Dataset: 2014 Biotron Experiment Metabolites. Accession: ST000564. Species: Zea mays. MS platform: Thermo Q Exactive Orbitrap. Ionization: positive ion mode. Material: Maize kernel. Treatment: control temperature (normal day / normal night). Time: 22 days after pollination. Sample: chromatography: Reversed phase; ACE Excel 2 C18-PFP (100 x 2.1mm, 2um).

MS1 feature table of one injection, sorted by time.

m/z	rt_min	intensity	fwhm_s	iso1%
81.5212	4.11	1.5e5	3	-
70.0134	4.12	2.7e5	9	-
212.9463	4.12	8.1e4	199	-
144.9922	4.13	8.3e4	204	-
81.5212	4.16	1.6e5	3	-
100.0334	4.17	1.1e5	17	-
70.0134	4.18	2.7e5	5	-
126.0551	4.21	8.2e4	2	-
81.5212	4.24	1.5e5	4	-
70.0134	4.27	2.7e5	4	-
126.0551	4.27	9.6e4	7	-
104.5238	4.27	1.2e5	1	-
81.5212	4.30	1.8e5	4	-
102.0212	4.30	1.7e5	3	-
184.9697	4.31	9.5e4	200	-
204.9280	4.31	8.1e4	203	-
70.0133	4.34	2.9e5	4	-
81.5212	4.35	1.4e5	4	-
126.0550	4.35	7.9e4	1	-
70.0133	4.39	2.7e5	3	-
106.9925	4.42	1.7e5	260	-
107.9510	4.43	2.1e5	262	-
81.5212	4.43	1.6e5	2	-
170.9580	4.45	1.3e5	226	-
126.0552	4.45	8.7e4	5	-
70.0133	4.47	2.5e5	7	-
228.9137	4.47	1.1e5	201	-
216.9197	4.47	1.0e5	201	-
81.5212	4.49	1.3e5	1	-
126.0551	4.49	8.4e4	1	-
90.9484	4.50	7.9e4	270	-
127.0756	4.51	9.7e4	136	-
81.5212	4.52	1.5e5	6	-
100.0334	4.54	1.3e5	19	-
126.0551	4.55	8.6e4	3	-
119.0099	4.58	2.3e5	201	-
132.9986	4.58	1.1e5	200	-
81.5212	4.61	1.5e5	2	-
152.9977	4.62	3.0e5	256	-
99.0040	4.63	8.4e5	272	-
161.9697	4.63	4.7e5	277	-
115.9705	4.63	3.1e5	257	-
70.0133	4.64	2.3e5	4	-
126.0552	4.65	9.0e4	8	-
146.9376	4.70	1.6e5	271	-
70.0133	4.70	2.3e5	4	-
142.9661	4.72	1.1e5	200	-
134.9582	4.72	1.7e5	265	-
123.0143	4.73	1.0e5	201	-
70.0133	4.73	2.5e5	11	-
97.0083	4.74	1.9e5	255	-
79.5203	4.78	1.0e5	46	-
126.0551	4.78	8.3e4	3	-
154.9418	4.81	8.2e4	197	-
126.0552	4.83	7.9e4	2	-
124.9742	4.86	1.0e5	193	-
126.0552	4.88	8.6e4	3	-
117.9666	4.90	2.5e5	258	-
126.0551	4.91	8.0e4	2	-
90.5134	4.92	9.5e4	181	-
70.0133	4.93	2.5e5	4	-
81.5212	4.93	1.5e5	3	-
125.9615	4.94	3.6e5	260	-
125.0030	4.94	3.4e5	257	-
190.0023	4.94	1.4e5	201	-
100.0334	4.94	1.4e5	44	-
196.9327	4.94	1.0e5	203	-
98.9561	4.94	9.6e4	212	-
81.5212	5.01	1.3e5	4	-
126.9900	5.01	1.1e5	287	-
70.0133	5.04	2.5e5	13	-
81.5212	5.05	1.7e5	3	-
126.0552	5.07	9.1e4	10	-
106.9637	5.08	1.3e5	198	-
116.9479	5.08	1.1e5	267	-
144.9612	5.09	1.0e6	257	-
126.9985	5.10	1.2e6	263	-
163.9650	5.10	2.0e5	278	-
81.5212	5.12	1.5e5	2	-
118.9625	5.12	2.8e5	196	-
194.9439	5.13	2.8e5	200	-
154.9933	5.14	1.9e5	133	-
143.9653	5.20	9.6e4	197	-
166.9864	5.22	9.1e5	175	-
193.0684	5.22	3.4e5	12	15
154.9640	5.22	9.1e4	61	-
174.9852	5.22	8.9e4	196	-
126.0552	5.22	7.8e4	4	-
140.9960	5.23	1.0e5	296	-
86.9935	5.23	8.3e4	259	-
70.0133	5.24	2.4e5	7	-
81.5213	5.24	1.7e5	9	-
176.9808	5.26	3.7e5	202	-
83.0224	5.26	2.3e5	196	-
153.9562	5.27	1.2e6	254	-
141.0718	5.27	1.4e5	230	-
181.9510	5.28	4.7e5	200	-
172.9524	5.28	2.0e5	265	-
126.0552	5.33	8.3e4	4	-
105.0039	5.34	4.3e5	267	-
81.5212	5.34	1.4e5	4	-
130.9657	5.35	1.1e6	196	-
100.9996	5.35	5.2e5	271	-
135.9458	5.36	1.3e6	260	-
138.9917	5.38	3.6e5	191	-
200.9473	5.38	2.4e5	198	-
163.9405	5.39	6.9e5	202	-
164.9482	5.39	6.5e5	267	-
145.0004	5.39	1.1e5	300	-
213.9227	5.40	1.0e5	196	-
146.9581	5.40	8.1e4	198	-
126.0552	5.41	8.3e4	4	-
133.9504	5.41	9.7e4	201	-
120.9667	5.43	1.1e5	195	-
151.0091	5.44	8.3e4	200	-
163.0028	5.44	8.2e4	197	-
252.0730	5.45	1.2e5	16	-
126.0552	5.46	8.3e4	4	-
91.0397	5.46	2.6e5	13	-
231.9335	5.49	1.2e5	186	-
81.5212	5.49	1.4e5	4	-
114.9715	5.54	3.8e5	204	-
136.0737	5.54	7.8e4	133	-
145.9546	5.54	7.8e4	280	-
81.5212	5.56	1.4e5	2	-
70.0133	5.57	2.6e5	17	-
70.0133	5.60	2.5e5	1	-
81.5212	5.60	1.7e5	4	-
154.9933	5.62	1.8e5	12	-
187.9642	5.62	1.4e5	275	-
70.0133	5.65	3.5e5	3	-
70.0133	5.71	5.2e5	3	-
81.5212	5.71	3.3e5	6	-
88.5256	5.74	1.5e5	25	-
90.0204	5.74	9.3e4	24	-
93.0159	5.75	2.1e5	18	-
81.0151	5.77	8.4e4	24	-
184.9858	5.80	9.2e5	305	6
128.0197	5.80	4.6e5	217	-
223.9635	5.80	9.2e4	62	-
140.9618	5.80	8.1e4	298	-
79.5203	5.81	1.9e5	22	-
223.9882	5.82	2.7e5	602	-
81.5212	5.83	6.4e5	7	-
70.0133	5.84	7.2e5	8	-
129.0525	5.85	9.8e4	220	-
110.0093	5.86	7.9e4	39	-
70.0132	5.86	7.4e5	1	-
81.5212	5.87	9.2e5	3	-
122.5476	5.87	2.3e5	1	-
70.0133	5.89	7.0e5	1	-
122.0197	5.90	1.1e6	54	-
122.5476	5.92	4.3e5	1	-
104.5239	5.92	2.3e5	49	-
290.0860	5.92	2.0e5	6	12
204.9670	5.92	1.2e5	102	-
124.0154	5.93	5.7e5	38	-
141.9781	5.93	6.3e5	57	-
167.9773	5.93	5.7e5	72	-
129.9794	5.93	8.6e4	317	-
213.0185	5.93	8.4e4	57	-
120.0240	5.94	3.4e5	54	-
195.9684	5.95	2.3e5	57	-
148.0187	5.95	1.8e5	63	-
176.9719	5.96	7.6e5	259	-
140.9821	5.96	2.9e5	64	-
99.0143	5.97	8.0e4	7	-
138.9863	5.98	3.2e5	70	-
279.9246	5.98	1.4e5	46	-
70.0133	5.99	8.5e5	9	-
100.0334	6.02	3.7e5	24	-
130.0083	6.02	2.1e5	87	-
126.9900	6.04	1.0e5	1	-
186.9565	6.05	9.9e5	97	-
137.9873	6.06	3.6e5	84	-
217.9597	6.06	1.6e5	58	-
82.0229	6.07	8.4e4	13	-
158.0030	6.08	4.4e5	89	-
110.5223	6.08	1.1e5	5	-
99.0145	6.08	1.5e5	7	-
193.9891	6.11	1.5e5	138	-
183.9891	6.11	1.5e5	76	-
124.0396	6.11	8.2e4	5	-
70.0133	6.12	8.3e5	7	-
176.0135	6.12	1.1e5	63	-
110.5223	6.13	1.4e5	4	-
156.9664	6.14	1.8e5	101	-
126.9900	6.14	9.2e4	5	-
89.5074	6.16	2.1e5	9	-
199.9963	6.16	2.9e5	100	-
100.0334	6.17	4.5e5	9	-
101.5283	6.17	2.0e5	40	-
257.1134	6.17	1.5e5	5	-
108.5370	6.17	9.2e4	1	-
82.0229	6.17	1.0e5	6	-
70.0132	6.18	7.8e5	1	-
119.0015	6.18	2.7e5	67	-
123.0556	6.18	8.1e4	4	-
132.0039	6.18	4.0e5	128	-
151.0356	6.18	3.3e5	278	-
229.1546	6.18	2.0e5	31	-
180.9899	6.18	2.0e5	68	-
110.5223	6.20	2.0e5	5	-
124.0396	6.20	9.0e4	2	-
89.5074	6.22	2.6e5	4	-
146.9820	6.22	8.6e4	45	-
132.1023	6.22	7.9e4	27	-
126.9900	6.23	9.4e4	33	-
70.0132	6.25	7.8e5	3	-
91.5245	6.26	1.1e5	130	-
89.5073	6.26	3.2e5	2	-
251.9296	6.26	8.1e4	56	-
110.5223	6.27	2.5e5	4	-
100.5107	6.27	2.5e5	64	-
131.9745	6.28	2.3e5	74	-
113.9642	6.29	6.5e5	94	-
123.0555	6.29	7.9e4	2	-
70.0133	6.31	7.6e5	5	-
89.5073	6.31	3.7e5	1	-
82.0229	6.31	1.4e5	11	-
73.0656	6.33	2.0e5	8	-
333.5691	6.34	2.3e5	10	-
241.1544	6.36	1.4e5	19	-
70.0132	6.36	6.5e5	1	-
123.0556	6.36	8.3e4	5	-
152.0570	6.38	6.1e5	4	5
306.0804	6.38	1.7e5	4	17
364.0645	6.38	1.6e5	4	-
70.0133	6.40	7.2e5	3	-
100.0335	6.40	3.9e5	47	7
116.0024	6.40	1.1e5	87	-
89.5074	6.41	4.6e5	7	-
172.9567	6.41	1.2e5	117	-
89.1082	6.41	1.1e5	52	-
82.5379	6.41	5.2e5	93	-
102.1282	6.44	8.8e4	30	-
110.5223	6.45	4.0e5	11	-
173.0785	6.45	1.3e5	16	-
176.1397	6.45	1.1e5	37	-
70.0132	6.47	7.0e5	3	-
100.0293	6.47	1.6e5	106	-
90.5172	6.47	8.3e4	9	-
110.5223	6.49	4.5e5	3	-
99.5131	6.49	5.5e5	83	-
123.0492	6.49	1.5e5	6	-
91.0281	6.53	9.5e5	63	-
146.1179	6.53	3.1e5	6	-
235.9622	6.53	1.0e5	126	-
143.0399	6.54	3.4e5	127	-
102.0081	6.54	7.7e4	7	-
124.0373	6.55	1.2e5	39	-
83.5366	6.55	8.6e4	48	-
123.0491	6.55	3.9e5	1	-
102.0616	6.55	1.1e5	9	-
70.0133	6.56	7.0e5	5	-
92.5229	6.57	3.6e5	159	-
540.1430	6.60	1.1e5	4	25
289.5488	6.60	8.4e4	3	-
164.0741	6.62	8.9e4	7	-
138.0553	6.62	8.5e4	10	-
110.5223	6.62	5.0e5	7	-
538.1266	6.63	2.0e5	3	25
288.5410	6.63	1.3e5	3	-
204.0868	6.64	3.6e5	11	-
265.0911	6.66	1.0e5	3	-
186.0764	6.68	1.0e5	26	-
123.0808	6.68	1.6e5	27	-
190.9930	6.69	6.0e5	137	-
282.1197	6.69	1.1e5	3	-
226.0685	6.69	9.8e4	9	-
142.0522	6.69	1.2e5	2	-
123.0555	6.71	7.9e4	16	-
99.0129	6.73	1.1e5	90	-
232.1180	6.74	2.0e5	5	-
220.1178	6.74	9.1e5	3	9
242.1001	6.75	2.1e5	3	-
170.5627	6.76	2.0e5	3	-
150.0496	6.76	1.2e5	3	-
94.5462	6.76	1.2e5	14	-
163.9982	6.76	1.2e5	111	-
70.0133	6.76	6.3e5	2	-
180.0634	6.76	5.4e5	8	-
139.5445	6.76	3.0e5	9	-
112.0761	6.76	1.6e5	12	-
203.1393	6.76	9.7e4	8	-
160.0578	6.76	8.0e4	5	-
89.5074	6.78	7.4e5	22	-
99.0145	6.78	2.8e5	117	-
82.0229	6.78	2.5e5	23	-
216.0995	6.78	2.6e5	14	-
164.9943	6.79	3.0e5	121	-
91.0252	6.79	1.8e5	70	-
233.6241	6.80	9.1e4	5	-
70.0132	6.83	6.5e5	4	-
158.4898	6.83	1.5e5	73	-
89.5073	6.84	8.2e5	3	-
194.1178	6.84	6.6e5	53	-
161.0031	6.84	1.6e5	118	-
298.1150	6.84	9.0e4	4	-
124.0396	6.84	8.1e4	85	-
98.0143	6.87	1.8e5	112	-
195.1231	6.87	1.8e5	12	-
70.0133	6.88	6.3e5	3	-
217.1048	6.88	5.6e5	13	8
240.1805	6.88	3.1e5	11	-
91.0282	6.88	9.2e5	9	-
94.5465	6.89	1.3e5	7	-
156.9909	6.89	7.9e4	146	-
123.0491	6.90	2.6e5	9	-
165.1137	6.90	9.1e4	19	-
104.5325	6.90	8.1e4	21	-
89.5074	6.92	9.1e5	4	-
123.0491	6.92	2.8e5	1	-
112.5201	6.93	7.9e4	7	-
126.0553	6.93	1.3e5	94	-
81.5184	6.94	2.5e5	3	-
89.5073	6.95	8.9e5	2	-
116.5469	6.95	1.5e5	27	-
111.0920	6.95	1.3e5	36	-
70.0132	6.96	5.8e5	3	-
113.0359	6.97	8.3e4	7	-
89.5073	6.97	9.2e5	2	-
126.1281	6.97	1.5e5	32	-
181.0861	6.98	8.7e4	3	-
210.1126	6.99	1.3e5	18	-
91.0281	6.99	9.0e5	3	-
70.0132	6.99	6.3e5	3	-
94.5461	6.99	1.4e5	2	-
102.0614	7.00	1.8e5	9	-
89.5074	7.02	9.5e5	4	-
162.0023	7.02	1.4e5	124	-
233.9665	7.02	8.8e4	131	-
167.4952	7.02	8.4e4	55	-
184.4857	7.02	8.3e4	174	-
91.0281	7.03	9.2e5	2	-
113.0359	7.04	8.3e4	4	-
70.0132	7.05	6.0e5	3	-
113.0360	7.06	8.3e4	6	-
97.5151	7.08	2.8e5	167	-
70.0132	7.09	6.1e5	3	-
94.5462	7.09	1.5e5	7	-
180.1596	7.11	8.4e5	30	10
112.5201	7.11	8.3e4	5	-
181.0860	7.12	1.7e5	4	-
234.9564	7.12	8.1e4	127	-
158.0870	7.12	3.1e5	23	10
91.0252	7.12	1.5e5	9	-
89.5073	7.13	1.0e6	4	-
102.0617	7.13	1.9e5	4	-
123.0408	7.13	1.2e5	216	-
89.0606	7.13	1.6e5	21	-
102.0078	7.14	1.8e5	2	-
312.1303	7.14	1.1e5	3	-
94.5464	7.15	1.3e5	4	-
89.5072	7.16	9.8e5	2	-
136.1053	7.16	1.9e5	22	-
134.0365	7.16	1.2e5	6	-
70.0132	7.17	5.8e5	4	-
117.0915	7.17	1.9e5	22	-
208.1331	7.17	1.7e5	11	-
152.1282	7.17	1.6e5	22	-
384.1157	7.17	1.4e5	3	16
210.5514	7.17	1.4e5	4	-
113.0360	7.17	9.0e4	5	-
202.5653	7.18	1.3e6	4	16
347.1313	7.18	5.8e5	3	15
128.0548	7.18	3.4e5	22	-
342.1761	7.18	2.7e5	3	12
130.0866	7.18	9.6e4	30	-
182.0520	7.18	8.5e4	4	-
129.0550	7.18	8.1e4	35	-
239.1488	7.19	4.8e5	4	12
191.0571	7.19	1.2e5	3	-
284.2066	7.19	8.8e5	5	15
261.1312	7.20	1.3e6	5	11
256.1757	7.20	1.9e5	5	-
91.5052	7.20	7.8e4	44	-
82.0229	7.21	3.4e5	33	-
143.1069	7.22	1.7e5	27	-
199.0294	7.22	8.0e4	105	-
178.1227	7.23	1.7e5	19	-
183.0994	7.23	1.6e5	20	-
70.0132	7.24	5.9e5	4	-
123.0491	7.24	4.3e5	19	-
332.1340	7.24	1.0e5	4	-
114.0918	7.24	8.9e5	271	-
197.5442	7.24	2.7e5	4	17
130.0654	7.24	1.3e5	14	-
337.0896	7.24	1.2e5	4	-
177.0310	7.24	9.0e4	4	-
94.5463	7.25	1.6e5	12	-
89.5073	7.25	1.0e6	4	-
113.0359	7.27	9.6e4	6	-
83.5176	7.28	1.2e5	39	-
154.9903	7.29	8.0e5	238	-
70.0132	7.29	5.4e5	3	-
323.0736	7.29	8.5e4	3	-
91.0281	7.29	8.4e5	4	-
123.0491	7.32	4.9e5	6	-
146.0388	7.32	1.2e5	189	-
